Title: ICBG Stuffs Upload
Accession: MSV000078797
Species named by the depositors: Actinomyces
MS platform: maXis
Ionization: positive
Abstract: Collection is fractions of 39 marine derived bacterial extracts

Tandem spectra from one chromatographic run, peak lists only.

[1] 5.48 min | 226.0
<peaks>
212.9 ... 41%
200.9 ... 54%
198.9 ... 34%
186.0 ... 46%
185.0 ... 44%
175.0 ... 100%
167.0 ... 50%
157.0 ... 59%
139.0 ... 60%
123.0 ... 36%
121.0 ... 49%
98.2 ... 41%
91.2 ... 33%
45.1 ... 36%
</peaks>

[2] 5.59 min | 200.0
<peaks>
177.0 ... 55%
175.0 ... 100%
167.0 ... 28%
159.0 ... 31%
157.0 ... 35%
143.0 ... 31%
141.0 ... 34%
141.0 ... 55%
140.0 ... 29%
139.0 ... 39%
122.9 ... 59%
120.9 ... 37%
117.9 ... 32%
93.8 ... 26%
</peaks>

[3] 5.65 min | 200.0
<peaks>
194.9 ... 34%
184.9 ... 28%
177.0 ... 100%
175.0 ... 48%
174.7 ... 27%
169.0 ... 28%
160.0 ... 36%
159.0 ... 64%
157.0 ... 68%
139.0 ... 38%
134.9 ... 42%
122.9 ... 40%
121.9 ... 28%
120.9 ... 54%
</peaks>

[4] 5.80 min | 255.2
<peaks>
249.1 ... 42%
234.9 ... 100%
230.9 ... 44%
219.1 ... 44%
216.9 ... 49%
214.9 ... 52%
213.7 ... 50%
198.9 ... 53%
180.9 ... 68%
177.6 ... 47%
165.9 ... 45%
130.5 ... 53%
65.1 ... 51%
46.6 ... 45%
</peaks>

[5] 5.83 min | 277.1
<peaks>
235.0 ... 49%
234.9 ... 41%
227.1 ... 53%
221.9 ... 55%
218.9 ... 45%
218.1 ... 48%
216.9 ... 100%
200.9 ... 39%
192.0 ... 42%
162.9 ... 43%
154.0 ... 40%
131.6 ... 41%
121.0 ... 44%
60.0 ... 45%
</peaks>

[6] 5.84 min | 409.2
<peaks>
409.3 ... 12%
409.2 ... 100%
386.5 ... 13%
380.2 ... 13%
352.9 ... 12%
334.9 ... 12%
320.9 ... 14%
305.8 ... 12%
289.1 ... 13%
277.2 ... 13%
274.9 ... 14%
195.0 ... 12%
168.9 ... 12%
148.1 ... 12%
</peaks>

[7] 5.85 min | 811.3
<peaks>
728.8 ... 6%
716.2 ... 6%
638.6 ... 6%
594.7 ... 6%
428.1 ... 6%
427.1 ... 27%
426.1 ... 47%
425.1 ... 100%
421.8 ... 6%
399.0 ... 6%
325.6 ... 6%
293.4 ... 7%
167.9 ... 7%
128.5 ... 6%
</peaks>

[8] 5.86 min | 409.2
<peaks>
409.2 ... 100%
355.3 ... 7%
352.9 ... 7%
352.9 ... 9%
330.9 ... 7%
319.9 ... 9%
303.9 ... 7%
289.1 ... 7%
275.4 ... 7%
235.1 ... 7%
234.9 ... 11%
149.9 ... 7%
123.4 ... 8%
105.1 ... 9%
</peaks>

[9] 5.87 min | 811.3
<peaks>
580.5 ... 10%
488.8 ... 9%
452.4 ... 8%
429.1 ... 8%
428.1 ... 9%
427.1 ... 25%
426.1 ... 48%
425.1 ... 100%
421.2 ... 9%
417.4 ... 12%
289.9 ... 9%
245.1 ... 8%
179.2 ... 8%
159.1 ... 10%
</peaks>

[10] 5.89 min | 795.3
<peaks>
690.7 ... 16%
660.5 ... 19%
636.8 ... 15%
528.8 ... 16%
505.0 ... 15%
411.2 ... 24%
410.2 ... 35%
409.2 ... 100%
382.8 ... 20%
354.9 ... 23%
343.9 ... 22%
289.1 ... 21%
265.1 ... 15%
236.3 ... 18%
</peaks>

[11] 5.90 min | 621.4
<peaks>
621.5 ... 21%
621.4 ... 100%
615.7 ... 28%
512.8 ... 17%
460.7 ... 24%
460.3 ... 23%
452.9 ... 21%
450.0 ... 18%
421.8 ... 15%
410.9 ... 16%
409.2 ... 31%
388.4 ... 16%
211.1 ... 16%
46.7 ... 19%
</peaks>

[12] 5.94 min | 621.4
<peaks>
621.5 ... 24%
621.4 ... 100%
553.3 ... 25%
508.9 ... 27%
502.8 ... 39%
441.4 ... 25%
438.8 ... 26%
435.2 ... 35%
431.3 ... 24%
410.2 ... 27%
392.2 ... 29%
300.9 ... 27%
243.1 ... 29%
163.0 ... 33%
</peaks>

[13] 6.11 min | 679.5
<peaks>
679.5 ... 100%
629.3 ... 14%
620.7 ... 13%
578.8 ... 19%
566.8 ... 12%
525.7 ... 14%
410.2 ... 14%
409.2 ... 31%
357.1 ... 12%
322.1 ... 13%
310.9 ... 13%
293.1 ... 11%
273.2 ... 14%
227.0 ... 15%
</peaks>

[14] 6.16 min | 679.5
<peaks>
679.5 ... 21%
679.5 ... 100%
655.1 ... 26%
572.7 ... 24%
556.8 ... 18%
515.8 ... 17%
503.9 ... 20%
493.5 ... 26%
486.8 ... 18%
460.8 ... 24%
459.9 ... 18%
339.1 ... 20%
292.9 ... 24%
165.1 ... 19%
</peaks>

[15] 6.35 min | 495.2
<peaks>
495.2 ... 100%
493.3 ... 44%
437.0 ... 42%
420.4 ... 44%
393.8 ... 43%
381.7 ... 45%
351.2 ... 40%
342.9 ... 42%
331.9 ... 42%
310.9 ... 54%
241.1 ... 43%
233.9 ... 52%
220.9 ... 39%
47.8 ... 47%
</peaks>

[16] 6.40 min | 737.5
<peaks>
737.5 ... 100%
729.9 ... 20%
719.3 ... 26%
673.5 ... 21%
631.9 ... 23%
600.7 ... 26%
594.8 ... 20%
593.8 ... 29%
593.0 ... 22%
554.7 ... 25%
553.3 ... 31%
472.8 ... 20%
281.4 ... 25%
87.9 ... 32%
</peaks>

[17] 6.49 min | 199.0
<peaks>
177.0 ... 42%
176.0 ... 47%
175.0 ... 50%
159.0 ... 59%
157.0 ... 100%
153.2 ... 51%
153.0 ... 53%
141.0 ... 59%
138.9 ... 77%
134.9 ... 44%
131.1 ... 44%
123.0 ... 68%
122.0 ... 52%
121.0 ... 51%
</peaks>

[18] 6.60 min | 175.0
<peaks>
175.0 ... 100%
173.1 ... 36%
160.0 ... 27%
159.1 ... 27%
157.0 ... 25%
139.0 ... 41%
138.0 ... 29%
128.6 ... 39%
117.9 ... 29%
117.1 ... 39%
116.9 ... 21%
115.1 ... 44%
84.6 ... 37%
57.4 ... 38%
</peaks>

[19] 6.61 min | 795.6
<peaks>
795.6 ... 25%
795.5 ... 100%
790.6 ... 19%
672.8 ... 16%
592.8 ... 17%
592.7 ... 28%
586.3 ... 22%
556.3 ... 20%
550.3 ... 16%
534.3 ... 23%
504.8 ... 18%
273.1 ... 20%
205.0 ... 16%
129.0 ... 21%
</peaks>

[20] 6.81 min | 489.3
<peaks>
489.3 ... 100%
446.9 ... 42%
425.3 ... 40%
419.2 ... 41%
413.8 ... 40%
413.3 ... 43%
405.2 ... 44%
349.2 ... 51%
322.1 ... 38%
291.2 ... 38%
277.1 ... 43%
250.2 ... 47%
224.9 ... 42%
220.9 ... 42%
</peaks>

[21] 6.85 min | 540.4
<peaks>
394.9 ... 18%
362.9 ... 17%
342.3 ... 17%
341.3 ... 22%
340.3 ... 98%
310.9 ... 21%
284.3 ... 28%
283.3 ... 100%
179.1 ... 20%
141.9 ... 16%
135.0 ... 15%
123.1 ... 25%
111.1 ... 15%
102.1 ... 22%
</peaks>

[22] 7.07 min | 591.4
<peaks>
591.5 ... 37%
591.4 ... 100%
535.3 ... 41%
529.5 ... 37%
480.5 ... 50%
460.8 ... 41%
387.8 ... 41%
356.9 ... 47%
335.2 ... 53%
319.2 ... 41%
319.1 ... 47%
302.9 ... 38%
260.9 ... 41%
181.6 ... 52%
</peaks>

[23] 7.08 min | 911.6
<peaks>
911.6 ... 100%
871.9 ... 21%
752.2 ... 22%
733.0 ... 25%
731.8 ... 27%
713.7 ... 24%
712.7 ... 23%
568.2 ... 22%
488.1 ... 25%
429.3 ... 23%
288.9 ... 21%
226.9 ... 24%
167.1 ... 24%
115.0 ... 24%
</peaks>

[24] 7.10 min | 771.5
<peaks>
771.5 ... 100%
689.2 ... 12%
686.4 ... 13%
648.7 ... 14%
608.7 ... 15%
588.2 ... 29%
431.3 ... 14%
409.2 ... 13%
347.2 ... 13%
331.2 ... 12%
322.5 ... 12%
223.1 ... 13%
196.4 ... 17%
189.1 ... 13%
</peaks>

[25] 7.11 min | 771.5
<peaks>
771.5 ... 100%
724.8 ... 25%
627.2 ... 23%
556.5 ... 23%
544.8 ... 35%
421.3 ... 30%
409.9 ... 22%
338.4 ... 25%
315.1 ... 23%
249.2 ... 32%
226.9 ... 24%
132.9 ... 25%
118.1 ... 22%
113.1 ... 34%
</peaks>

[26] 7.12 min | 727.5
<peaks>
727.5 ... 100%
723.9 ... 18%
722.0 ... 16%
655.4 ... 20%
548.2 ... 16%
520.0 ... 18%
448.1 ... 16%
435.2 ... 18%
431.9 ... 20%
382.9 ... 18%
306.2 ... 21%
243.1 ... 18%
163.1 ... 16%
140.1 ... 18%
</peaks>

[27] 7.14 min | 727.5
<peaks>
727.5 ... 100%
725.7 ... 15%
724.0 ... 15%
610.8 ... 26%
481.2 ... 17%
463.3 ... 20%
288.1 ... 16%
271.2 ... 15%
229.1 ... 15%
227.1 ... 15%
180.6 ... 15%
171.1 ... 16%
141.0 ... 20%
48.8 ... 17%
</peaks>

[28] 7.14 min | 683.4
<peaks>
683.4 ... 100%
615.0 ... 16%
611.3 ... 21%
600.3 ... 17%
598.3 ... 14%
447.2 ... 17%
431.3 ... 14%
357.1 ... 18%
327.0 ... 14%
320.1 ... 16%
296.1 ... 16%
259.1 ... 15%
215.1 ... 14%
141.1 ... 16%
</peaks>

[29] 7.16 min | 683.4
<peaks>
683.4 ... 100%
669.1 ... 11%
651.4 ... 13%
611.4 ... 13%
581.3 ... 11%
577.2 ... 12%
543.5 ... 11%
435.3 ... 12%
417.3 ... 12%
332.2 ... 11%
272.9 ... 12%
140.1 ... 11%
115.0 ... 15%
102.2 ... 13%
</peaks>

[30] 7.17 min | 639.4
<peaks>
639.5 ... 13%
639.4 ... 100%
553.3 ... 29%
530.8 ... 13%
431.3 ... 14%
414.8 ... 13%
395.1 ... 13%
330.7 ... 14%
323.1 ... 14%
301.1 ... 18%
271.2 ... 14%
214.1 ... 13%
184.1 ... 14%
156.1 ... 14%
</peaks>

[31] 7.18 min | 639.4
<peaks>
639.5 ... 22%
639.4 ... 100%
458.8 ... 14%
454.8 ... 13%
419.2 ... 14%
329.2 ... 16%
303.1 ... 14%
291.2 ... 14%
287.1 ... 17%
271.2 ... 16%
232.9 ... 14%
218.1 ... 13%
199.1 ... 13%
55.3 ... 19%
</peaks>

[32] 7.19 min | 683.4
<peaks>
683.5 ... 32%
683.4 ... 100%
601.6 ... 34%
510.3 ... 33%
501.0 ... 34%
450.8 ... 27%
403.3 ... 29%
345.1 ... 34%
298.9 ... 29%
235.1 ... 33%
223.1 ... 42%
194.1 ... 36%
191.0 ... 30%
155.1 ... 27%
</peaks>

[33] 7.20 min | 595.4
<peaks>
595.4 ... 100%
593.4 ... 17%
592.4 ... 22%
591.9 ... 22%
538.3 ... 20%
317.2 ... 19%
311.2 ... 20%
227.2 ... 17%
203.1 ... 18%
200.1 ... 25%
149.1 ... 18%
142.1 ... 18%
101.7 ... 24%
45.7 ... 23%
</peaks>

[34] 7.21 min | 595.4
<peaks>
595.4 ... 100%
508.0 ... 18%
469.2 ... 25%
429.6 ... 14%
429.2 ... 15%
345.9 ... 13%
329.1 ... 14%
243.1 ... 18%
235.1 ... 33%
227.1 ... 17%
156.1 ... 18%
139.0 ... 16%
125.6 ... 17%
121.4 ... 17%
</peaks>

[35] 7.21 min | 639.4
<peaks>
639.4 ... 100%
523.3 ... 16%
434.8 ... 14%
322.9 ... 15%
277.1 ... 17%
256.9 ... 20%
249.2 ... 14%
220.1 ... 16%
215.1 ... 20%
184.1 ... 19%
159.0 ... 16%
147.1 ... 17%
139.1 ... 17%
129.0 ... 18%
</peaks>

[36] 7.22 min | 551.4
<peaks>
551.4 ... 100%
467.3 ... 13%
467.2 ... 15%
465.3 ... 19%
418.8 ... 12%
383.3 ... 13%
346.3 ... 11%
237.1 ... 14%
215.1 ... 13%
200.1 ... 11%
173.1 ... 18%
141.1 ... 19%
127.0 ... 11%
54.3 ... 15%
</peaks>

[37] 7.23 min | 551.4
<peaks>
551.4 ... 100%
547.9 ... 10%
479.9 ... 9%
465.2 ... 12%
427.8 ... 10%
287.1 ... 14%
221.2 ... 9%
215.1 ... 15%
215.0 ... 9%
199.1 ... 8%
156.1 ... 9%
155.1 ... 9%
141.1 ... 8%
57.0 ... 10%
</peaks>

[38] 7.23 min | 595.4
<peaks>
595.4 ... 100%
552.4 ... 11%
495.4 ... 14%
480.3 ... 13%
454.4 ... 12%
410.6 ... 12%
391.3 ... 15%
331.2 ... 12%
305.2 ... 14%
263.1 ... 11%
259.1 ... 13%
239.1 ... 13%
171.1 ... 13%
114.2 ... 13%
</peaks>

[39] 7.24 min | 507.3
<peaks>
507.3 ... 100%
412.3 ... 30%
400.2 ... 26%
379.3 ... 28%
237.1 ... 32%
221.1 ... 30%
175.0 ... 25%
171.1 ... 42%
169.1 ... 29%
148.9 ... 37%
135.0 ... 30%
129.0 ... 26%
111.0 ... 26%
58.1 ... 26%
</peaks>

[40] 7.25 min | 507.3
<peaks>
507.3 ... 100%
505.3 ... 11%
441.1 ... 11%
421.2 ... 27%
421.1 ... 11%
393.2 ... 12%
381.2 ... 14%
256.9 ... 12%
186.1 ... 11%
176.1 ... 11%
171.1 ... 12%
163.7 ... 11%
156.1 ... 12%
127.0 ... 13%
</peaks>

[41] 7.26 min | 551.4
<peaks>
551.4 ... 26%
551.4 ... 100%
551.0 ... 23%
530.6 ... 22%
519.4 ... 24%
431.3 ... 24%
408.9 ... 25%
386.2 ... 28%
370.8 ... 24%
301.2 ... 23%
247.2 ... 27%
232.9 ... 23%
156.1 ... 27%
48.8 ... 25%
</peaks>

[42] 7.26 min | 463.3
<peaks>
463.3 ... 100%
461.3 ... 12%
460.2 ... 11%
419.3 ... 11%
377.2 ... 25%
360.2 ... 13%
337.2 ... 24%
319.0 ... 15%
241.2 ... 13%
239.1 ... 16%
215.1 ... 15%
186.1 ... 12%
142.1 ... 12%
127.0 ... 20%
</peaks>

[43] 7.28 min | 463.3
<peaks>
463.3 ... 100%
416.6 ... 10%
377.2 ... 21%
372.4 ... 10%
330.1 ... 10%
243.1 ... 10%
218.9 ... 11%
199.1 ... 13%
179.0 ... 13%
156.1 ... 12%
142.1 ... 10%
123.1 ... 11%
111.0 ... 10%
87.9 ... 10%
</peaks>

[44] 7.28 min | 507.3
<peaks>
507.4 ... 16%
507.3 ... 100%
421.2 ... 20%
404.3 ... 13%
403.3 ... 13%
393.2 ... 14%
319.2 ... 15%
293.9 ... 14%
259.1 ... 15%
227.1 ... 13%
176.1 ... 12%
171.1 ... 23%
155.1 ... 29%
109.1 ... 12%
</peaks>

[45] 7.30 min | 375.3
<peaks>
375.3 ... 100%
373.2 ... 14%
343.2 ... 11%
290.4 ... 10%
263.2 ... 12%
261.1 ... 15%
249.1 ... 13%
249.1 ... 15%
202.3 ... 14%
185.1 ... 14%
171.1 ... 12%
157.0 ... 13%
123.0 ... 15%
122.1 ... 12%
</peaks>

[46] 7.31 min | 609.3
<peaks>
609.3 ... 100%
572.4 ... 27%
564.8 ... 18%
541.3 ... 20%
497.8 ... 18%
365.2 ... 20%
325.2 ... 17%
312.4 ... 22%
277.2 ... 18%
262.1 ... 17%
215.8 ... 19%
135.0 ... 26%
133.0 ... 19%
123.0 ... 16%
</peaks>

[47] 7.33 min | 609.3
<peaks>
609.3 ... 100%
607.4 ... 25%
606.9 ... 25%
606.4 ... 24%
401.2 ... 25%
398.9 ... 24%
349.6 ... 24%
340.1 ... 25%
309.2 ... 31%
263.2 ... 53%
224.9 ... 25%
220.9 ... 32%
191.1 ... 28%
178.2 ... 27%
</peaks>

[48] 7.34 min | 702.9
<peaks>
586.8 ... 29%
463.3 ... 28%
426.8 ... 27%
411.6 ... 27%
406.8 ... 31%
357.2 ... 27%
304.1 ... 40%
288.9 ... 25%
227.0 ... 100%
175.1 ... 24%
159.0 ... 24%
135.0 ... 29%
122.9 ... 34%
47.7 ... 23%
</peaks>

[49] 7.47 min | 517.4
<peaks>
517.5 ... 23%
517.4 ... 100%
515.3 ... 22%
398.9 ... 26%
389.2 ... 25%
333.2 ... 23%
321.9 ... 24%
253.2 ... 22%
235.1 ... 28%
227.0 ... 22%
191.1 ... 28%
180.0 ... 21%
176.5 ... 22%
58.4 ... 30%
</peaks>

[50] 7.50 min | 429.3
<peaks>
429.4 ... 20%
429.3 ... 100%
426.4 ... 13%
346.2 ... 18%
339.3 ... 14%
333.2 ... 12%
312.3 ... 12%
238.7 ... 17%
207.1 ... 13%
198.7 ... 19%
163.1 ... 19%
159.0 ... 20%
141.7 ... 18%
94.3 ... 17%
</peaks>

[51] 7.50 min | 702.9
<peaks>
700.0 ... 20%
687.7 ... 30%
610.8 ... 21%
573.0 ... 30%
531.5 ... 23%
524.9 ... 22%
468.9 ... 26%
410.8 ... 24%
307.2 ... 21%
227.0 ... 100%
223.1 ... 23%
159.0 ... 35%
153.7 ... 20%
142.7 ... 23%
</peaks>

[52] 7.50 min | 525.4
<peaks>
525.4 ... 23%
525.3 ... 100%
507.3 ... 20%
504.3 ... 20%
366.2 ... 24%
325.2 ... 25%
299.1 ... 18%
290.7 ... 22%
271.0 ... 26%
235.2 ... 19%
194.0 ... 30%
184.9 ... 18%
144.0 ... 33%
131.9 ... 19%
</peaks>

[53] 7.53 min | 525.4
<peaks>
525.3 ... 100%
525.3 ... 24%
389.3 ... 31%
363.8 ... 26%
357.2 ... 31%
353.2 ... 29%
341.3 ... 29%
269.2 ... 23%
260.0 ... 26%
252.9 ... 28%
189.1 ... 24%
188.1 ... 32%
150.6 ... 24%
127.1 ... 24%
</peaks>

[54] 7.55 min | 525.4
<peaks>
525.4 ... 22%
525.3 ... 100%
522.6 ... 16%
522.1 ... 18%
482.4 ... 26%
341.9 ... 19%
323.1 ... 16%
297.3 ... 22%
292.9 ... 17%
226.9 ... 17%
184.9 ... 18%
121.3 ... 29%
92.4 ... 19%
62.5 ... 16%
</peaks>

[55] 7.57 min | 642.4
<peaks>
642.4 ... 100%
615.0 ... 24%
612.9 ... 28%
529.5 ... 23%
441.3 ... 25%
439.1 ... 23%
371.2 ... 22%
333.1 ... 32%
328.2 ... 23%
317.2 ... 28%
300.9 ... 25%
273.1 ... 28%
174.1 ... 31%
91.0 ... 24%
</peaks>

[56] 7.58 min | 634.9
<peaks>
546.8 ... 55%
533.4 ... 54%
501.3 ... 42%
470.0 ... 45%
402.3 ... 50%
371.2 ... 49%
357.1 ... 43%
337.0 ... 45%
228.0 ... 58%
227.0 ... 100%
183.4 ... 48%
173.1 ... 43%
115.1 ... 54%
71.0 ... 46%
</peaks>

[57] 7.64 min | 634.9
<peaks>
634.9 ... 34%
633.2 ... 38%
616.8 ... 30%
570.2 ... 43%
553.3 ... 27%
491.3 ... 30%
379.2 ... 30%
303.2 ... 30%
277.2 ... 28%
227.0 ... 100%
159.0 ... 36%
159.0 ... 55%
112.7 ... 41%
50.5 ... 29%
</peaks>

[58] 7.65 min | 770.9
<peaks>
767.7 ... 18%
616.3 ... 18%
614.2 ... 20%
484.3 ... 22%
463.3 ... 18%
452.9 ... 19%
394.6 ... 18%
391.2 ... 20%
314.1 ... 22%
294.9 ... 22%
229.0 ... 18%
227.0 ... 100%
129.1 ... 18%
91.0 ... 18%
</peaks>

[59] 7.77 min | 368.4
<peaks>
368.4 ... 100%
325.2 ... 21%
324.3 ... 23%
285.2 ... 18%
237.1 ... 23%
184.9 ... 19%
167.0 ... 17%
159.1 ... 22%
149.1 ... 11%
141.0 ... 15%
141.0 ... 24%
123.0 ... 14%
105.1 ... 17%
75.1 ... 14%
</peaks>

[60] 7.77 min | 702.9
<peaks>
700.0 ... 25%
699.6 ... 22%
692.8 ... 24%
554.4 ... 27%
499.2 ... 22%
429.3 ... 23%
376.2 ... 25%
371.2 ... 24%
367.1 ... 23%
228.0 ... 23%
226.9 ... 100%
159.0 ... 33%
133.0 ... 24%
84.9 ... 22%
</peaks>

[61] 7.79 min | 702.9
<peaks>
699.5 ... 17%
488.0 ... 19%
473.3 ... 19%
451.3 ... 19%
439.2 ... 15%
372.2 ... 16%
357.1 ... 16%
347.2 ... 16%
315.1 ... 17%
298.9 ... 15%
227.0 ... 100%
159.0 ... 69%
149.9 ... 19%
113.1 ... 15%
</peaks>

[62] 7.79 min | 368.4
<peaks>
368.4 ... 100%
325.2 ... 20%
303.1 ... 28%
298.6 ... 28%
177.0 ... 22%
153.1 ... 17%
108.9 ... 27%
</peaks>

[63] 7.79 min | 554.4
<peaks>
554.7 ... 17%
554.5 ... 14%
554.4 ... 100%
554.1 ... 13%
551.6 ... 12%
303.1 ... 16%
295.2 ... 12%
294.9 ... 13%
283.1 ... 12%
250.1 ... 15%
235.1 ... 11%
233.1 ... 16%
206.9 ... 11%
149.5 ... 12%
</peaks>

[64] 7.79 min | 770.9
<peaks>
712.6 ... 24%
675.4 ... 19%
582.7 ... 19%
482.8 ... 24%
362.9 ... 61%
329.2 ... 19%
320.3 ... 19%
227.0 ... 100%
161.0 ... 18%
160.0 ... 23%
159.0 ... 28%
156.9 ... 20%
102.1 ... 21%
61.5 ... 21%
</peaks>

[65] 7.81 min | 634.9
<peaks>
633.1 ... 32%
599.9 ... 30%
572.4 ... 35%
366.2 ... 30%
325.6 ... 32%
319.2 ... 28%
280.2 ... 31%
279.2 ... 28%
261.1 ... 43%
240.9 ... 29%
227.0 ... 100%
159.0 ... 37%
70.9 ... 40%
67.8 ... 35%
</peaks>

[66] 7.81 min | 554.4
<peaks>
554.4 ... 100%
554.3 ... 16%
551.4 ... 15%
546.6 ... 14%
485.3 ... 14%
437.8 ... 14%
344.6 ... 15%
308.9 ... 14%
208.6 ... 17%
169.0 ... 13%
159.0 ... 12%
89.7 ... 12%
84.8 ... 14%
72.4 ... 13%
</peaks>

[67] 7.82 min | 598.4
<peaks>
598.4 ... 100%
598.2 ... 33%
507.3 ... 33%
461.3 ... 46%
379.6 ... 32%
327.2 ... 32%
325.1 ... 40%
290.1 ... 33%
253.9 ... 32%
227.0 ... 30%
226.1 ... 33%
159.0 ... 38%
137.1 ... 69%
127.1 ... 47%
</peaks>

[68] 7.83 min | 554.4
<peaks>
554.4 ... 100%
551.4 ... 27%
551.0 ... 34%
520.3 ... 23%
465.8 ... 28%
300.9 ... 29%
240.9 ... 44%
235.1 ... 23%
222.9 ... 24%
169.1 ... 24%
159.0 ... 29%
133.1 ... 22%
118.0 ... 24%
101.1 ... 25%
</peaks>

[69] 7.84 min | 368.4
<peaks>
368.4 ... 100%
368.1 ... 11%
366.7 ... 11%
343.9 ... 17%
327.1 ... 8%
282.6 ... 13%
256.1 ... 17%
209.2 ... 8%
181.1 ... 27%
129.9 ... 19%
121.8 ... 16%
91.6 ... 15%
</peaks>

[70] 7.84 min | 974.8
<peaks>
974.7 ... 30%
755.9 ... 31%
723.8 ... 30%
669.4 ... 27%
558.9 ... 26%
498.9 ... 25%
430.9 ... 26%
428.9 ... 27%
365.9 ... 34%
362.9 ... 52%
297.3 ... 25%
227.0 ... 100%
226.3 ... 30%
159.0 ... 29%
</peaks>

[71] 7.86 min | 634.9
<peaks>
634.9 ... 26%
634.8 ... 25%
598.9 ... 38%
485.4 ... 24%
483.3 ... 23%
361.1 ... 23%
300.2 ... 23%
281.1 ... 23%
254.0 ... 31%
227.0 ... 100%
184.9 ... 25%
159.0 ... 56%
135.0 ... 23%
62.0 ... 27%
</peaks>

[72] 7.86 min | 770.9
<peaks>
770.8 ... 22%
660.8 ... 23%
658.4 ... 22%
585.4 ... 22%
459.4 ... 31%
388.9 ... 26%
363.0 ... 21%
362.9 ... 43%
304.3 ... 27%
283.2 ... 29%
227.9 ... 24%
227.0 ... 50%
227.0 ... 100%
159.0 ... 24%
</peaks>

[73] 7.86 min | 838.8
<peaks>
615.8 ... 20%
570.8 ... 29%
568.8 ... 22%
563.3 ... 20%
505.3 ... 22%
430.9 ... 20%
390.8 ... 23%
362.9 ... 31%
227.0 ... 100%
191.1 ... 25%
161.0 ... 20%
159.0 ... 46%
137.1 ... 24%
129.0 ... 20%
</peaks>

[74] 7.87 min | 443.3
<peaks>
443.3 ... 100%
399.2 ... 35%
387.3 ... 27%
387.2 ... 31%
357.3 ... 31%
353.7 ... 55%
299.8 ... 40%
280.9 ... 31%
263.2 ... 31%
241.9 ... 31%
239.8 ... 38%
161.1 ... 30%
141.4 ... 36%
123.0 ... 31%
</peaks>

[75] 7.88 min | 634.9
<peaks>
634.9 ... 29%
615.4 ... 36%
581.3 ... 29%
532.4 ... 29%
509.6 ... 30%
460.4 ... 35%
434.9 ... 30%
417.2 ... 36%
312.8 ... 29%
231.1 ... 33%
227.0 ... 100%
208.3 ... 32%
159.0 ... 49%
158.9 ... 31%
</peaks>

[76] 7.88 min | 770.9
<peaks>
745.5 ... 15%
687.4 ... 15%
685.4 ... 17%
636.4 ... 15%
590.4 ... 15%
569.3 ... 16%
564.4 ... 16%
363.2 ... 15%
275.2 ... 20%
227.0 ... 100%
174.3 ... 15%
159.0 ... 45%
135.0 ... 17%
99.1 ... 16%
</peaks>

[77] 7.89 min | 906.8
<peaks>
904.6 ... 20%
679.6 ... 21%
647.4 ... 20%
499.9 ... 23%
430.9 ... 35%
363.0 ... 31%
362.9 ... 30%
329.2 ... 22%
251.1 ... 27%
226.9 ... 100%
198.0 ... 21%
159.0 ... 38%
113.2 ... 25%
85.3 ... 22%
</peaks>

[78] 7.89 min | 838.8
<peaks>
835.7 ... 23%
664.9 ... 20%
612.4 ... 23%
599.4 ... 20%
430.9 ... 20%
428.3 ... 22%
381.3 ... 20%
362.9 ... 100%
357.2 ... 21%
316.2 ... 21%
227.0 ... 19%
227.0 ... 99%
159.0 ... 24%
104.4 ... 21%
</peaks>

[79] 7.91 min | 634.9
<peaks>
634.9 ... 28%
634.5 ... 23%
552.1 ... 26%
522.3 ... 23%
512.8 ... 22%
417.2 ... 24%
230.9 ... 25%
229.0 ... 27%
226.9 ... 100%
179.5 ... 23%
164.0 ... 26%
159.0 ... 42%
108.0 ... 23%
82.2 ... 21%
</peaks>

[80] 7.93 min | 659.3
<peaks>
659.4 ... 10%
659.4 ... 12%
659.3 ... 100%
621.4 ... 9%
438.3 ... 10%
401.0 ... 10%
391.2 ... 12%
378.4 ... 10%
361.2 ... 11%
323.1 ... 10%
227.0 ... 11%
179.1 ... 10%
147.0 ... 11%
133.1 ... 9%
</peaks>

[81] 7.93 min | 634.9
<peaks>
582.3 ... 24%
582.2 ... 43%
581.2 ... 100%
526.2 ... 47%
525.2 ... 53%
469.1 ... 16%
393.1 ... 46%
337.0 ... 95%
239.0 ... 21%
227.0 ... 71%
193.1 ... 14%
163.0 ... 20%
159.0 ... 70%
77.7 ... 15%
</peaks>

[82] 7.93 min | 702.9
<peaks>
702.5 ... 4%
700.0 ... 4%
685.4 ... 4%
662.3 ... 5%
661.3 ... 16%
660.3 ... 63%
659.3 ... 100%
457.7 ... 4%
230.9 ... 4%
227.9 ... 5%
227.0 ... 24%
184.7 ... 4%
159.0 ... 11%
46.0 ... 4%
</peaks>

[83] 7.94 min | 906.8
<peaks>
858.8 ... 16%
660.3 ... 18%
501.3 ... 16%
430.9 ... 15%
430.9 ... 15%
363.0 ... 21%
362.9 ... 21%
305.7 ... 16%
271.0 ... 18%
263.1 ... 16%
227.0 ... 25%
226.9 ... 100%
169.0 ... 16%
159.0 ... 29%
</peaks>

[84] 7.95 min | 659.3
<peaks>
659.6 ... 4%
659.3 ... 100%
624.6 ... 2%
577.4 ... 3%
477.3 ... 3%
439.2 ... 3%
393.1 ... 3%
392.2 ... 3%
391.2 ... 7%
361.2 ... 3%
277.2 ... 3%
265.1 ... 3%
252.9 ... 3%
129.0 ... 3%
</peaks>

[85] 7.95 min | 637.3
<peaks>
637.3 ... 15%
582.2 ... 33%
581.2 ... 75%
526.2 ... 12%
525.2 ... 61%
469.1 ... 20%
394.1 ... 12%
393.1 ... 52%
338.0 ... 16%
337.0 ... 100%
261.0 ... 12%
163.0 ... 13%
159.0 ... 13%
147.1 ... 18%
</peaks>

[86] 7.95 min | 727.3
<peaks>
727.5 ... 14%
693.4 ... 11%
686.4 ... 13%
685.4 ... 14%
675.3 ... 9%
662.3 ... 9%
661.3 ... 10%
660.4 ... 10%
660.3 ... 54%
659.3 ... 100%
427.0 ... 9%
407.2 ... 8%
391.2 ... 11%
363.2 ... 8%
</peaks>

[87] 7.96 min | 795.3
<peaks>
795.5 ... 17%
731.5 ... 9%
727.3 ... 15%
679.3 ... 9%
661.3 ... 20%
660.3 ... 22%
659.4 ... 18%
659.3 ... 100%
596.8 ... 14%
593.5 ... 10%
509.8 ... 10%
275.2 ... 11%
194.2 ... 11%
161.0 ... 15%
</peaks>

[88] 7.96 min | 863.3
<peaks>
795.6 ... 23%
727.3 ... 24%
660.3 ... 25%
659.3 ... 49%
649.3 ... 26%
320.9 ... 31%
305.0 ... 22%
227.0 ... 23%
227.0 ... 34%
159.0 ... 100%
135.0 ... 20%
124.3 ... 23%
86.3 ... 24%
75.4 ... 21%
</peaks>

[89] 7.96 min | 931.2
<peaks>
871.6 ... 47%
728.3 ... 54%
659.3 ... 71%
401.2 ... 37%
293.2 ... 86%
291.2 ... 37%
268.1 ... 36%
253.2 ... 40%
249.1 ... 37%
226.9 ... 100%
159.0 ... 93%
98.1 ... 42%
71.7 ... 49%
59.6 ... 43%
</peaks>

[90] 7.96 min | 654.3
<peaks>
651.9 ... 61%
637.3 ... 100%
581.2 ... 66%
525.2 ... 72%
475.3 ... 56%
465.2 ... 57%
393.1 ... 77%
355.0 ... 58%
337.0 ... 59%
312.3 ... 59%
244.9 ... 56%
239.0 ... 56%
230.9 ... 60%
193.1 ... 58%
</peaks>

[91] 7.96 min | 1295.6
<peaks>
1081.6 ... 17%
1024.4 ... 16%
849.7 ... 21%
699.7 ... 17%
661.3 ... 39%
660.3 ... 20%
659.3 ... 18%
659.3 ... 100%
622.8 ... 16%
519.9 ... 16%
507.2 ... 16%
385.3 ... 18%
344.3 ... 18%
227.0 ... 28%
</peaks>
